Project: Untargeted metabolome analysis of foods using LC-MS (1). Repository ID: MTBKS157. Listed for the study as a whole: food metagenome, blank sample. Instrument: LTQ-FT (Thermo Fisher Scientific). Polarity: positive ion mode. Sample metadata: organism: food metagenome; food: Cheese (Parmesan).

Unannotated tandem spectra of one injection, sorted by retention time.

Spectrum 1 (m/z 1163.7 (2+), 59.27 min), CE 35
TALL [over 50%]: 1926.6	1962.7	1969.5	1974.7	1983.9	1987.6
MEDIUM [10 to 50%]: 1128.5	1808.3	1856.8	1897.0	1936.6	1939.9	1960.1	1976.0	1981.2	1982.1	1982.9	1985.1

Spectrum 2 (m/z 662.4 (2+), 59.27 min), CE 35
TALL [over 50%]: 851.5
MEDIUM [10 to 50%]: 473.4
SHORT [up to 10%]: 375.8	433.4	541.0	572.4	596.8	623.9	628.5	752.3	852.2	883.5	896.1	904.1	957.5	1036.5	1192.7	1284.9

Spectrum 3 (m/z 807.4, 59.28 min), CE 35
TALL [over 50%]: 360.3	523.3	692.2
MEDIUM [10 to 50%]: 245.0	545.3	664.2
SHORT [up to 10%]: 285.0	408.3	448.1	562.0	622.3

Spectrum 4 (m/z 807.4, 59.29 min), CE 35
TALL [over 50%]: 360.2	692.3
MEDIUM [10 to 50%]: 245.1	361.3	448.1	523.2	524.3	663.9	693.3	760.2	777.4	780.5
SHORT [up to 10%]: 449.1	518.6	613.6	620.2	709.7	798.7

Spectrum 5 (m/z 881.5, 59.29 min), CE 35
TALL [over 50%]: 473.4	810.6
MEDIUM [10 to 50%]: 342.1	474.5	572.4	750.7	760.2	803.3	811.6	837.0	844.1	846.3	854.9	857.6	865.4	870.3	871.9	872.9

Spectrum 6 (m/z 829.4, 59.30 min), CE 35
TALL [over 50%]: 732.5
MEDIUM [10 to 50%]: 686.5	733.5
SHORT [up to 10%]: 442.4	545.5	585.4	644.5	670.5	687.6	714.5	767.5	785.6

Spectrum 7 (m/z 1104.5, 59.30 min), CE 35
TALL [over 50%]: 1076.7
MEDIUM [10 to 50%]: 1059.7	1077.7	1087.7
SHORT [up to 10%]: 598.5	908.7	962.6	963.8	977.6	1005.6	1060.7	1086.7	1088.8

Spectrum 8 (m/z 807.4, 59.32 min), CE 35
TALL [over 50%]: 360.1	523.4	709.7	796.7	797.6
MEDIUM [10 to 50%]: 246.1	288.3	545.1	634.0	651.1	692.2	692.9	693.5	720.5	726.0	771.1	772.0	784.9

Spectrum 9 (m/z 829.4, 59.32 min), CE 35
TALL [over 50%]: 732.5
MEDIUM [10 to 50%]: 686.5	733.6
SHORT [up to 10%]: 442.2	545.4	585.3	644.5	714.4	757.6	767.8	785.5

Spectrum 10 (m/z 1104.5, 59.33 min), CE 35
TALL [over 50%]: 1076.7
MEDIUM [10 to 50%]: 1077.7
SHORT [up to 10%]: 745.5	908.5	913.6	962.6	977.6	1005.8	1043.8	1059.1	1059.7	1060.6	1086.5	1087.6

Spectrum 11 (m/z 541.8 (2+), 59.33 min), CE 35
TALL [over 50%]: 527.9
MEDIUM [10 to 50%]: 474.2	485.3	492.1	533.2	571.4	581.3	609.4	718.5	772.3	872.8	919.5	983.4
SHORT [up to 10%]: 337.3	365.2	475.5	719.6	872.1

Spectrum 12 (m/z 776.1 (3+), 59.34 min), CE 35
TALL [over 50%]: 737.3	1953.5	1964.5	1993.9
MEDIUM [10 to 50%]: 731.0	882.6	941.4	1048.7	1105.3	1175.3	1805.8	1928.3	1938.6	1946.8	1967.7	1971.8	1976.9	1988.0

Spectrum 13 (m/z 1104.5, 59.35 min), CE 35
TALL [over 50%]: 1076.6
MEDIUM [10 to 50%]: 1077.7
SHORT [up to 10%]: 913.6	962.7	977.6	993.7	1005.6	1035.5	1045.7	1059.6	1060.7	1086.6	1087.7

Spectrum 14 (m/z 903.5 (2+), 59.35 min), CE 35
TALL [over 50%]: 790.5
SHORT [up to 10%]: 495.4	594.5	643.5	744.6	772.6	791.6	1779.7

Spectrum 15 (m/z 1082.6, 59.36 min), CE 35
TALL [over 50%]: 1065.5
MEDIUM [10 to 50%]: 718.6	1054.6	1064.8
SHORT [up to 10%]: 365.3	538.4	576.4	593.3	609.4	658.3	701.5	772.4	820.5	821.5	902.9	1019.1	1037.5	1058.2

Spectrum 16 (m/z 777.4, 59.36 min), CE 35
TALL [over 50%]: 360.1	523.5	662.3	731.8	737.7
MEDIUM [10 to 50%]: 245.1	418.1	464.2	549.0	569.0	577.3	622.3	663.1	699.9	729.1	730.1	760.0	765.7

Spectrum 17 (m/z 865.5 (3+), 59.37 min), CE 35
TALL [over 50%]: 1917.4	1956.8	1973.4
MEDIUM [10 to 50%]: 854.2	1012.6	1834.9	1937.4	1943.6	1964.5	1967.2	1968.4	1969.4	1976.9	1979.8	1984.5	1990.5	1997.7	1999.4

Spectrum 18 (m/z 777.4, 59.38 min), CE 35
TALL [over 50%]: 360.3	662.0
MEDIUM [10 to 50%]: 245.0	417.9	523.4	622.4	634.2	659.8	714.1	731.9	737.8	743.3	746.5	754.4	759.5	760.6
SHORT [up to 10%]: 548.3	576.8

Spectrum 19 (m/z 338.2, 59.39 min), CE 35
TALL [over 50%]: 320.3
MEDIUM [10 to 50%]: 110.0	156.0	292.2

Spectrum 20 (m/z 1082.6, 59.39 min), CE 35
TALL [over 50%]: 1065.5
MEDIUM [10 to 50%]: 675.7	820.4	821.2	1049.0	1054.7	1064.7
SHORT [up to 10%]: 576.6	609.4	630.5	658.4	667.8	678.6	701.4	810.8	838.5	902.4	983.6

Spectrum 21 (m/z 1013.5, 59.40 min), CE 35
TALL [over 50%]: 884.5
MEDIUM [10 to 50%]: 511.3	741.6	769.5	995.7
SHORT [up to 10%]: 582.4	681.6	787.6	822.6	828.6	838.6	866.6	885.5	941.6	951.6	967.7	969.6

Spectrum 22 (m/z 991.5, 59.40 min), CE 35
TALL [over 50%]: 945.9	978.9
MEDIUM [10 to 50%]: 489.2	503.1	659.4	747.1	800.7	829.4	890.1	907.2	919.7	933.6	935.7	946.7	953.3	965.0	972.3	975.3

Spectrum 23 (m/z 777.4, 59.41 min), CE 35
TALL [over 50%]: 360.2	662.3
MEDIUM [10 to 50%]: 245.1	418.1	523.3	622.3	633.8	634.4	737.7
SHORT [up to 10%]: 489.7	515.2	548.4	604.6	611.2	687.7	716.0	731.8	749.6

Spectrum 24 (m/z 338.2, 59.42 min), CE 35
TALL [over 50%]: 156.1	320.3
MEDIUM [10 to 50%]: 110.0	292.2
SHORT [up to 10%]: 137.8

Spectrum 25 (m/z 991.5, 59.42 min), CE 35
TALL [over 50%]: 503.3	747.3
MEDIUM [10 to 50%]: 392.2	429.7	441.2	489.4	560.4	582.5	658.9	696.3	725.9	791.5	864.3	929.7	965.4
SHORT [up to 10%]: 591.4	600.1	800.0

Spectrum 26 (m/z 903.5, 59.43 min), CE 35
TALL [over 50%]: 790.5
SHORT [up to 10%]: 495.4	594.5	643.5	744.5	772.6	791.5

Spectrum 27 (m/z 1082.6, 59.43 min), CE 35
TALL [over 50%]: 1065.7
MEDIUM [10 to 50%]: 576.4	609.4	701.4	718.4	820.5	838.4	1047.7	1054.5	1064.9
SHORT [up to 10%]: 658.4	772.4	810.5	821.3	902.4	967.5	1037.5	1038.7

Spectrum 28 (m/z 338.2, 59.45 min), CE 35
TALL [over 50%]: 292.2	320.2
MEDIUM [10 to 50%]: 110.0	156.1

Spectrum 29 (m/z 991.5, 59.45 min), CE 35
TALL [over 50%]: 503.1	747.2	942.6	975.5
MEDIUM [10 to 50%]: 489.4	560.4	600.0	720.6	793.4	809.0	846.7	851.7	954.4	959.2	965.0	973.3	978.0	979.1

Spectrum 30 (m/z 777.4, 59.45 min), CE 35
TALL [over 50%]: 360.2	361.4	524.5	662.2
MEDIUM [10 to 50%]: 245.1	418.0	515.2	516.4	523.7	622.5	634.3	663.2	707.0	731.7	745.9	749.7	751.1	754.7

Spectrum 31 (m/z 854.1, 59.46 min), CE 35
TALL [over 50%]: 810.6	811.7
MEDIUM [10 to 50%]: 405.8	713.7	736.4	805.2	827.6	830.4	840.6	841.6	844.5

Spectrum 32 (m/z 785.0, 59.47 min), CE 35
TALL [over 50%]: 659.1	668.1	745.2	760.3	763.2
MEDIUM [10 to 50%]: 406.0	768.5	772.7	774.7

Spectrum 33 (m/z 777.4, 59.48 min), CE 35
TALL [over 50%]: 622.3	731.4	760.6
MEDIUM [10 to 50%]: 245.1	318.4	359.9	360.5	389.3	633.9	635.0	662.3	663.4	671.4	674.1	729.3	752.4	760.0	763.1

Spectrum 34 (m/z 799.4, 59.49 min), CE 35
TALL [over 50%]: 702.5
MEDIUM [10 to 50%]: 656.4	703.5
SHORT [up to 10%]: 545.4	550.5	555.3	644.6	657.5	684.4	755.7	759.6	769.1	771.6	781.5	782.8	783.6

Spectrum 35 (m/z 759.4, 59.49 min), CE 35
TALL [over 50%]: 406.3	692.9	734.1	737.2	745.3	746.8	749.1	750.0	751.2
MEDIUM [10 to 50%]: 728.7

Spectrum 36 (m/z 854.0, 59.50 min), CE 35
TALL [over 50%]: 810.4	811.4
MEDIUM [10 to 50%]: 406.0	741.7	755.3	803.1	804.9	808.8	812.7	820.7	830.4	835.8	836.9	838.0	839.3	841.8	843.7	844.6

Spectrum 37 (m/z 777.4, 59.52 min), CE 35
TALL [over 50%]: 360.3	731.8	767.2
MEDIUM [10 to 50%]: 523.5	576.5	578.1	634.2	662.2	665.3	673.5	696.3	704.3	717.1	740.4	742.5	759.1	765.4	769.4

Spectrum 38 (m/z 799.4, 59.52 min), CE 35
TALL [over 50%]: 702.5
MEDIUM [10 to 50%]: 656.5	703.5
SHORT [up to 10%]: 545.4	554.8	555.6	644.4	684.5	739.5	755.5	765.1	767.4	781.4	785.1	788.9

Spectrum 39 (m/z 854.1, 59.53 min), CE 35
TALL [over 50%]: 810.6	811.5
MEDIUM [10 to 50%]: 770.6	796.5	797.6	805.1	808.8	812.6	837.0	838.2	840.6	841.6	842.4	843.3

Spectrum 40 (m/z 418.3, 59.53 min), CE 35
TALL [over 50%]: 400.3
MEDIUM [10 to 50%]: 369.0
SHORT [up to 10%]: 216.3	253.2	275.7	278.1	309.1	320.3	329.0	330.3	346.9	351.2	355.4	361.4	372.2	390.2	394.1	405.9

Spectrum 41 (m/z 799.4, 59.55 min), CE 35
TALL [over 50%]: 702.5
MEDIUM [10 to 50%]: 656.5	703.6
SHORT [up to 10%]: 382.3	406.1	545.5	555.3	657.6	684.4	736.4	755.5	781.6	782.3	785.4	786.7

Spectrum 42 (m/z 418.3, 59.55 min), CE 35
TALL [over 50%]: 400.2
MEDIUM [10 to 50%]: 369.2
SHORT [up to 10%]: 144.0	195.0	257.0	273.3	278.5	286.9	303.9	318.5	322.5	337.5	351.1	354.7	374.4	380.7	399.2	401.2

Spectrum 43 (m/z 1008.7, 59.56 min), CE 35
TALL [over 50%]: 810.5	928.3	985.3
MEDIUM [10 to 50%]: 803.1	811.6	860.5	884.8	897.6	921.7	946.6	959.7	965.6	967.6	968.8	970.6	976.1	986.2	987.2

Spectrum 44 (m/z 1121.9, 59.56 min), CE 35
TALL [over 50%]: 1064.1	1093.6	1094.8
MEDIUM [10 to 50%]: 526.2	557.5	632.8	918.2	942.7	990.1	990.9	992.9	1008.0	1008.8	1073.7	1075.5	1092.4
SHORT [up to 10%]: 742.1	898.8

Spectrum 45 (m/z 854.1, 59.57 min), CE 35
TALL [over 50%]: 810.7	840.1
MEDIUM [10 to 50%]: 713.7	725.2	739.4	741.9	770.0	801.2	808.7	811.7	821.3	825.3	828.7	830.0	837.3	841.9

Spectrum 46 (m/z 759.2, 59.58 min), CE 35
TALL [over 50%]: 738.9	746.5
MEDIUM [10 to 50%]: 405.9	724.1	728.8	733.0	740.4	745.2	749.7

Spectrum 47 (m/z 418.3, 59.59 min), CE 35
TALL [over 50%]: 400.2
MEDIUM [10 to 50%]: 304.3	337.4	351.3	401.1
SHORT [up to 10%]: 235.3	262.7	276.3	341.1	355.3	357.6	369.4	372.2	373.0	376.1	383.3	387.2	397.7

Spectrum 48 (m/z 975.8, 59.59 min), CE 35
TALL [over 50%]: 810.6	842.4	948.8	962.2
MEDIUM [10 to 50%]: 809.8	835.5	866.9	871.5	908.6	920.3	924.6	928.5	930.1	940.4	947.2	953.5	963.1	965.5

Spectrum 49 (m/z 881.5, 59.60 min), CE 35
TALL [over 50%]: 473.4	854.2
MEDIUM [10 to 50%]: 572.4	750.4
SHORT [up to 10%]: 376.6	469.5	623.6	637.2	653.1	672.5	701.5	742.6	795.0	797.2	812.9	863.2	864.0	870.8

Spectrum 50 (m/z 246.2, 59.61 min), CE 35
TALL [over 50%]: 201.0	229.0
MEDIUM [10 to 50%]: 200.2
SHORT [up to 10%]: 132.1	133.1

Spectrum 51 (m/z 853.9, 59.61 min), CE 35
TALL [over 50%]: 810.7
MEDIUM [10 to 50%]: 405.9	805.6	811.7	830.5	836.2	842.6	844.4

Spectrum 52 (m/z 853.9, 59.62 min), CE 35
TALL [over 50%]: 810.5	811.5
MEDIUM [10 to 50%]: 406.3	667.6	739.5	741.9	769.9	805.5	808.8	825.4	826.3	827.9	835.9	837.7	839.0

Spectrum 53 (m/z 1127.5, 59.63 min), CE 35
TALL [over 50%]: 730.9	1074.5	1077.6	1102.9	1115.3
MEDIUM [10 to 50%]: 588.0	744.8	860.3	885.9	899.0	974.5	982.0	1026.6	1046.8	1098.8	1099.5	1104.7	1105.8

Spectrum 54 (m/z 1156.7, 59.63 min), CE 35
TALL [over 50%]: 1106.0
MEDIUM [10 to 50%]: 585.3	984.7	1007.7	1024.6	1060.9	1096.5	1098.3	1107.8	1120.5	1142.1	1143.4	1156.8

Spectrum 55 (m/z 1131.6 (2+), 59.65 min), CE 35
TALL [over 50%]: 1972.2	1993.6
MEDIUM [10 to 50%]: 1456.8	1911.1	1922.6	1952.6	1969.5	1983.5	1995.6
SHORT [up to 10%]: 806.4	1230.3	1884.3	1943.3	1945.0	1973.6	1976.3	1977.1	1982.2

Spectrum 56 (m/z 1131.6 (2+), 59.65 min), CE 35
TALL [over 50%]: 1929.5	1992.3	1994.6	1998.2
MEDIUM [10 to 50%]: 1788.3	1855.6	1898.7	1909.3	1914.1	1954.6	1969.8	1970.8	1971.8	1978.6	1985.0	1990.8	1994.0	1995.4

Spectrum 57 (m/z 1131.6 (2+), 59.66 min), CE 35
TALL [over 50%]: 1985.7	1999.8
MEDIUM [10 to 50%]: 1935.0	1936.2	1943.5	1967.2	1969.0	1987.4	1995.7
SHORT [up to 10%]: 1458.0	1867.4	1873.6	1908.9	1952.1	1966.1	1983.3	1992.0	1996.4

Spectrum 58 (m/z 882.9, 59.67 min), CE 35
TALL [over 50%]: 474.4	810.6	855.4
MEDIUM [10 to 50%]: 405.7	473.3	713.4	802.9	805.4	811.7	814.5	822.0	836.4	848.3	850.1	859.5	863.1	864.2	868.9

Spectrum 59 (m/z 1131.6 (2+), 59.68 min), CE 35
TALL [over 50%]: 1965.6	1999.8
MEDIUM [10 to 50%]: 1456.9	1528.0	1900.8	1938.6	1942.2	1967.5	1978.2	1979.7	1988.6	1994.0	1999.1
SHORT [up to 10%]: 806.4	1147.3	1941.3	1987.2	1997.2

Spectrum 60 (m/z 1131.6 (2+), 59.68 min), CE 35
TALL [over 50%]: 1898.2	1985.4
MEDIUM [10 to 50%]: 1814.2	1869.7	1915.8	1930.6	1945.3	1963.8	1995.0
SHORT [up to 10%]: 1014.4	1372.3	1859.0	1965.1	1967.7	1976.2	1977.7	1982.1	1984.1

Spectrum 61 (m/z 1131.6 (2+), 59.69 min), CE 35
TALL [over 50%]: 1974.4	1991.3	1996.6
MEDIUM [10 to 50%]: 1278.5	1373.8	1403.9	1868.9	1918.1	1975.5	1984.0	1994.1	1995.8	1999.9
SHORT [up to 10%]: 1000.7	1597.4	1903.1	1950.3	1960.3

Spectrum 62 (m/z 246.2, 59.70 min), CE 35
TALL [over 50%]: 201.0	229.1
SHORT [up to 10%]: 132.1	133.0	200.0

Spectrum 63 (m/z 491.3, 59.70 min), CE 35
TALL [over 50%]: 367.9	474.6
MEDIUM [10 to 50%]: 199.3	227.2	269.3	326.3	345.2	348.3	351.5	352.2	358.1	400.9	413.4	440.3	454.3	459.5	472.6	473.7

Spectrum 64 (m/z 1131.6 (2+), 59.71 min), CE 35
TALL [over 50%]: 1990.9
MEDIUM [10 to 50%]: 1916.8	1949.9	1960.6	1963.2	1966.4	1967.9	1977.9	1983.9
SHORT [up to 10%]: 1851.8	1867.9	1905.1	1915.5	1918.0	1971.8	1976.9	1992.0	1997.1

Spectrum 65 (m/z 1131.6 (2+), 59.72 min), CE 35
TALL [over 50%]: 1981.6	1988.6	1998.3
MEDIUM [10 to 50%]: 1915.7	1921.3	1939.6	1961.3	1962.2	1970.8	1984.0
SHORT [up to 10%]: 1818.7	1911.6	1934.4	1967.6	1979.8	1990.3	1993.9	1999.8

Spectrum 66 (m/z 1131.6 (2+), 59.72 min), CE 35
TALL [over 50%]: 1946.7	1981.3	1992.8
MEDIUM [10 to 50%]: 1098.3	1235.8	1884.6	1910.3	1933.1	1940.4	1949.1	1959.1	1965.4	1986.4	1995.9	1999.3
SHORT [up to 10%]: 1888.7	1904.5	1968.1

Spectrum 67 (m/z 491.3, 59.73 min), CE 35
TALL [over 50%]: 345.2	358.1	369.3	455.4
MEDIUM [10 to 50%]: 199.2	227.1	246.6	254.3	259.1	269.2	325.9	331.2	340.2	342.2	351.1	401.6	444.1	473.1

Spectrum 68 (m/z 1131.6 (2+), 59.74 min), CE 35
TALL [over 50%]: 1900.0	1949.7	1991.7	1997.1
MEDIUM [10 to 50%]: 1080.1	1459.0	1528.8	1856.4	1938.2	1940.1	1942.7	1954.2	1961.6	1973.9	1976.2	1984.8	1988.1	1999.9

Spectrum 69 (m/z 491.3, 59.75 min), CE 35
TALL [over 50%]: 227.1	246.1	326.1
MEDIUM [10 to 50%]: 193.9	197.4	200.2	280.1	298.3	312.0	348.4	361.5	370.3	463.2	473.0	473.8
SHORT [up to 10%]: 431.6

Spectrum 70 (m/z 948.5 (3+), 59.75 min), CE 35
TALL [over 50%]: 1998.0
MEDIUM [10 to 50%]: 1868.4	1944.0	1949.7	1974.8	1980.9	1989.0	1993.2	1995.0
SHORT [up to 10%]: 1068.0	1898.4	1903.7	1936.5	1937.8	1946.8	1952.3	1979.1	1984.5

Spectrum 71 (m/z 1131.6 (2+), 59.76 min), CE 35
TALL [over 50%]: 1917.4	1951.2	1954.2
MEDIUM [10 to 50%]: 994.7	1879.6	1892.0	1918.8	1945.6	1954.9	1956.2	1960.5	1964.1	1970.4	1976.4	1978.5	1988.7	1994.8	1999.7

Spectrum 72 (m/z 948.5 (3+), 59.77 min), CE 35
TALL [over 50%]: 923.6	991.2	1026.5	1979.3
MEDIUM [10 to 50%]: 792.5	794.5	863.5	868.0	874.6	1310.9	1311.6	1929.1	1959.7	1976.3	1981.1	1986.2	1988.9	1999.2

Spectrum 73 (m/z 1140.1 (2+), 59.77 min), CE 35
TALL [over 50%]: 1966.8	1967.6	1970.9
MEDIUM [10 to 50%]: 1181.3	1846.9	1873.0	1912.8	1935.5	1942.8	1974.7	1986.1	1993.5	1995.0	1999.2
SHORT [up to 10%]: 1840.4	1913.8	1923.0	1996.5

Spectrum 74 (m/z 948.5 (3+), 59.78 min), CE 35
TALL [over 50%]: 923.6	1919.7
MEDIUM [10 to 50%]: 867.9	938.2	991.0	1022.4	1026.5	1029.1	1311.2	1901.7	1918.6	1942.3	1957.5	1972.1	1972.9	1981.0	1988.0	1996.6
